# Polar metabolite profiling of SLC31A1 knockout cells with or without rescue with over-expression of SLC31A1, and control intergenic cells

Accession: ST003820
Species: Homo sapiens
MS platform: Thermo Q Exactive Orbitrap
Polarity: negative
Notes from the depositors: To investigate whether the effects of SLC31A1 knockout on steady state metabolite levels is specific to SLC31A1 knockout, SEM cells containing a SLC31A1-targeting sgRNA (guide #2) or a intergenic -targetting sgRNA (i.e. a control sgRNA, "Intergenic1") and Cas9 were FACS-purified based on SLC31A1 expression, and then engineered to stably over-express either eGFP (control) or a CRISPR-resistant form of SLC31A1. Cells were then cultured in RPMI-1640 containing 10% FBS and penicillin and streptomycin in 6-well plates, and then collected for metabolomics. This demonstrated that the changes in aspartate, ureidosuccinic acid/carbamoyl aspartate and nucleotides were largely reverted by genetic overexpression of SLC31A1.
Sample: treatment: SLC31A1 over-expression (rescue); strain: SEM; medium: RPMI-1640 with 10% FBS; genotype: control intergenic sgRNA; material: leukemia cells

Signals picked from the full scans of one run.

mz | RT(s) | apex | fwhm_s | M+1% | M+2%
395.174 | 442 | 1.2e6 | 8 | - | -
138.002 | 442 | 1.1e6 | 6 | - | -
151.981 | 442 | 1.0e6 | 6 | - | -
343.967 | 442 | 9.5e5 | 3 | - | -
492.897 | 442 | 9.0e5 | 20 | 14 | -
107.991 | 442 | 8.4e5 | 6 | - | -
245.016 | 442 | 8.1e5 | 3 | - | -
134.047 | 442 | 7.8e5 | 6 | - | -
230.981 | 442 | 7.6e5 | 3 | - | -
137.105 | 442 | 7.4e5 | 6 | - | -
301.011 | 442 | 6.8e5 | 3 | - | -
246.043 | 442 | 6.7e5 | 3 | 24 | -
245.972 | 442 | 6.7e5 | 4 | - | -
135.986 | 442 | 6.6e5 | 6 | - | -
122.025 | 442 | 6.5e5 | 91 | - | -
114.060 | 442 | 6.5e5 | 6 | - | -
380.987 | 442 | 5.8e5 | 3 | - | -
278.983 | 442 | 5.4e5 | 4 | - | -
151.994 | 442 | 5.2e5 | 38 | - | -
283.264 | 442 | 4.9e5 | 4 | - | -
586.993 | 442 | 4.8e5 | 8 | 13 | -
98.025 | 442 | 4.7e5 | 25 | - | -
173.057 | 442 | 4.2e5 | 6 | - | -
143.916 | 442 | 4.1e5 | 16 | - | -
460.961 | 442 | 4.1e5 | 27 | - | -
298.003 | 444 | 2.5e6 | 16 | - | -
129.019 | 444 | 1.7e6 | 14 | - | -
548.969 | 444 | 1.1e6 | 10 | 20 | -
294.994 | 444 | 9.9e5 | 9 | - | -
432.944 | 444 | 7.6e5 | 14 | 18 | -
136.040 | 444 | 5.7e5 | 86 | - | -
270.967 | 444 | 5.4e5 | 14 | - | -
497.889 | 444 | 3.2e5 | 22 | - | -
395.008 | 445 | 4.7e5 | 6 | - | -
627.946 | 445 | 4.6e5 | 24 | 25 | -
395.941 | 445 | 4.1e5 | 13 | - | -
120.070 | 446 | 3.7e6 | 13 | - | -
148.994 | 446 | 8.1e5 | 13 | - | -
231.051 | 446 | 4.4e5 | 11 | - | -
150.002 | 446 | 3.8e5 | 5 | - | -
234.034 | 446 | 3.5e5 | 4 | - | -
363.978 | 446 | 3.3e5 | 8 | - | -
205.029 | 446 | 3.1e5 | 6 | - | -
355.001 | 447 | 3.1e5 | 16 | - | -
297.912 | 447 | 2.8e6 | 21 | 13 | -
80.965 | 447 | 1.6e6 | 41 | - | -
100.004 | 447 | 1.1e6 | 17 | - | -
96.978 | 447 | 1.0e6 | 21 | - | -
155.046 | 447 | 8.8e5 | 10 | - | -
237.125 | 447 | 8.5e5 | 29 | 23 | -
459.907 | 447 | 5.8e5 | 13 | - | -
379.123 | 447 | 5.3e5 | 20 | - | -
305.052 | 447 | 4.8e5 | 14 | 22 | -
232.925 | 447 | 3.8e5 | 3 | - | -
292.965 | 447 | 3.5e5 | 20 | - | -
505.068 | 449 | 5.8e5 | 12 | - | -
167.994 | 449 | 4.2e5 | 14 | - | -
182.046 | 449 | 3.4e5 | 11 | - | -
172.025 | 449 | 3.1e5 | 14 | - | -
139.999 | 450 | 5.8e5 | 11 | - | -
169.008 | 450 | 5.4e5 | 62 | - | -
379.979 | 450 | 4.5e5 | 17 | - | -
75.009 | 452 | 2.8e6 | 13 | - | -
151.061 | 452 | 2.2e6 | 16 | - | -
288.918 | 452 | 2.0e6 | 58 | - | -
72.993 | 452 | 1.6e6 | 6 | - | -
215.020 | 452 | 6.1e5 | 17 | - | -
127.051 | 452 | 6.0e5 | 14 | - | -
531.969 | 452 | 5.0e5 | 15 | - | -
197.977 | 452 | 4.6e5 | 6 | - | -
260.058 | 452 | 4.1e5 | 6 | - | -
402.026 | 452 | 3.9e5 | 12 | - | -
258.921 | 452 | 3.3e5 | 10 | - | -
275.041 | 453 | 2.4e6 | 11 | - | -
299.966 | 453 | 3.7e5 | 13 | - | -
111.020 | 454 | 1.4e6 | 14 | - | -
272.883 | 454 | 1.1e6 | 14 | - | -
195.906 | 454 | 1.0e6 | 14 | - | -
192.911 | 454 | 3.6e5 | 11 | - | -
235.046 | 454 | 3.5e5 | 8 | - | -
202.049 | 454 | 3.5e5 | 16 | - | -
100.986 | 455 | 6.7e5 | 83 | - | -
784.151 | 455 | 4.5e5 | 10 | - | -
264.078 | 455 | 3.9e5 | 8 | - | -
348.994 | 455 | 3.8e5 | 8 | - | -
322.980 | 455 | 3.6e5 | 40 | - | -
262.950 | 455 | 3.6e5 | 13 | - | -
344.986 | 455 | 3.3e5 | 11 | - | -
265.074 | 457 | 2.2e6 | 7 | 8 | -
163.025 | 457 | 1.7e6 | 24 | - | -
166.054 | 457 | 1.1e6 | 83 | - | -
221.047 | 457 | 8.9e5 | 8 | - | -
212.076 | 457 | 3.6e5 | 6 | - | -
307.048 | 458 | 1.0e6 | 21 | - | -
277.037 | 458 | 2.3e6 | 12 | 10 | -
275.022 | 458 | 2.0e6 | 15 | 9 | -
758.966 | 458 | 1.2e6 | 5 | - | -
203.037 | 458 | 1.1e6 | 27 | - | -
394.923 | 458 | 7.5e5 | 10 | - | -
269.039 | 458 | 7.3e5 | 3 | - | -
275.980 | 458 | 7.0e5 | 4 | - | -
137.036 | 458 | 6.7e5 | 54 | - | -
321.986 | 458 | 6.4e5 | 4 | - | -
352.972 | 458 | 5.8e5 | 3 | - | -
395.173 | 458 | 5.2e5 | 12 | - | -
274.026 | 458 | 5.2e5 | 7 | - | -
261.981 | 458 | 5.1e5 | 4 | - | -
189.091 | 458 | 4.9e5 | 14 | - | -
395.995 | 458 | 4.6e5 | 4 | - | -
154.996 | 458 | 4.5e5 | 16 | - | -
202.041 | 458 | 4.2e5 | 10 | - | -
183.041 | 458 | 4.2e5 | 32 | - | -
394.877 | 458 | 3.6e5 | 4 | - | -
230.990 | 458 | 3.4e5 | 3 | - | -
231.032 | 458 | 3.3e5 | 7 | - | -
231.990 | 458 | 3.2e5 | 5 | - | -
230.048 | 458 | 3.2e5 | 10 | - | -
246.023 | 458 | 3.1e5 | 3 | - | -
214.017 | 460 | 8.7e5 | 18 | - | -
189.021 | 460 | 8.5e5 | 16 | - | -
285.974 | 460 | 5.2e5 | 24 | - | -
276.042 | 460 | 5.0e5 | 19 | - | -
119.035 | 460 | 4.9e5 | 25 | - | -
105.047 | 460 | 3.8e5 | 8 | - | -
105.013 | 460 | 3.7e5 | 6 | - | -
304.981 | 461 | 1.5e6 | 22 | - | -
207.997 | 461 | 1.1e6 | 22 | - | -
337.059 | 461 | 7.4e5 | 19 | 22 | -
233.047 | 461 | 6.6e5 | 22 | - | -
223.046 | 461 | 5.0e5 | 16 | - | -
341.019 | 461 | 4.9e5 | 7 | - | -
84.009 | 461 | 3.7e5 | 22 | - | -
219.118 | 461 | 3.6e5 | 16 | - | -
296.013 | 461 | 3.4e5 | 19 | - | -
196.029 | 461 | 3.1e5 | 14 | - | -
105.023 | 463 | 2.2e6 | 11 | - | -
107.024 | 463 | 2.1e6 | 16 | - | -
72.993 | 463 | 1.7e6 | 25 | - | -
131.016 | 463 | 1.6e6 | 19 | - | -
297.009 | 463 | 1.4e6 | 19 | - | -
274.038 | 463 | 1.4e6 | 18 | - | -
394.987 | 463 | 1.4e6 | 13 | - | -
330.980 | 463 | 1.0e6 | 14 | - | -
301.085 | 463 | 5.0e5 | 13 | - | -
101.005 | 463 | 4.2e5 | 16 | - | -
112.015 | 463 | 3.9e5 | 29 | - | -
130.019 | 463 | 3.9e5 | 16 | - | -
96.985 | 463 | 3.4e5 | 62 | - | -
169.062 | 463 | 3.2e5 | 11 | - | -
76.970 | 465 | 2.9e6 | 49 | - | -
275.958 | 465 | 1.6e6 | 19 | - | -
145.012 | 465 | 5.0e5 | 10 | - | -
104.990 | 465 | 4.7e5 | 10 | - | -
105.048 | 465 | 4.4e5 | 13 | - | -
287.964 | 465 | 3.8e5 | 20 | - | -
278.999 | 465 | 3.2e5 | 18 | - | -
219.021 | 466 | 2.1e6 | 16 | - | -
187.073 | 466 | 1.9e6 | 16 | - | -
219.023 | 466 | 1.8e6 | 16 | - | -
105.015 | 466 | 1.6e6 | 6 | - | -
96.978 | 466 | 1.1e6 | 19 | - | -
94.983 | 466 | 4.9e5 | 27 | - | -
222.039 | 466 | 4.7e5 | 8 | - | -
273.041 | 466 | 4.4e5 | 16 | - | -
508.978 | 466 | 3.2e5 | 18 | - | -
287.923 | 468 | 4.2e5 | 43 | - | -
408.956 | 468 | 3.2e5 | 6 | - | -
197.977 | 469 | 3.5e5 | 6 | - | -
306.064 | 471 | 7.3e5 | 10 | - | -
286.971 | 471 | 1.7e6 | 25 | 11 | -
192.051 | 471 | 1.4e6 | 26 | - | -
187.942 | 471 | 1.0e6 | 24 | - | -
148.994 | 471 | 6.8e5 | 8 | - | -
251.041 | 471 | 5.5e5 | 18 | - | -
151.994 | 471 | 4.9e5 | 48 | - | -
320.044 | 471 | 4.9e5 | 24 | - | -
303.052 | 471 | 4.3e5 | 13 | - | -
165.041 | 471 | 4.2e5 | 21 | - | -
578.932 | 471 | 4.1e5 | 16 | - | -
186.041 | 471 | 4.0e5 | 19 | - | -
168.013 | 471 | 3.2e5 | 6 | - | -
80.965 | 473 | 1.4e6 | 40 | - | -
105.023 | 473 | 7.1e5 | 10 | - | -
233.030 | 473 | 5.7e5 | 18 | - | -
204.945 | 473 | 5.5e5 | 22 | - | -
303.985 | 473 | 3.9e5 | 21 | - | -
304.048 | 474 | 1.2e6 | 14 | - | -
318.064 | 474 | 3.5e5 | 14 | - | -
172.025 | 474 | 3.3e5 | 27 | - | -
206.031 | 474 | 3.1e5 | 35 | - | -
154.996 | 476 | 3.8e5 | 11 | - | -
125.007 | 476 | 3.7e5 | 59 | - | -
153.990 | 476 | 3.3e5 | 18 | - | -
116.929 | 477 | 3.8e6 | 38 | - | -
135.030 | 477 | 3.0e6 | 5 | - | -
293.069 | 477 | 2.1e6 | 10 | 11 | -
292.073 | 477 | 3.8e5 | 10 | - | -
458.903 | 479 | 2.8e6 | 27 | 19 | 52
196.029 | 479 | 6.1e5 | 29 | - | -
403.061 | 479 | 3.7e5 | 22 | - | -
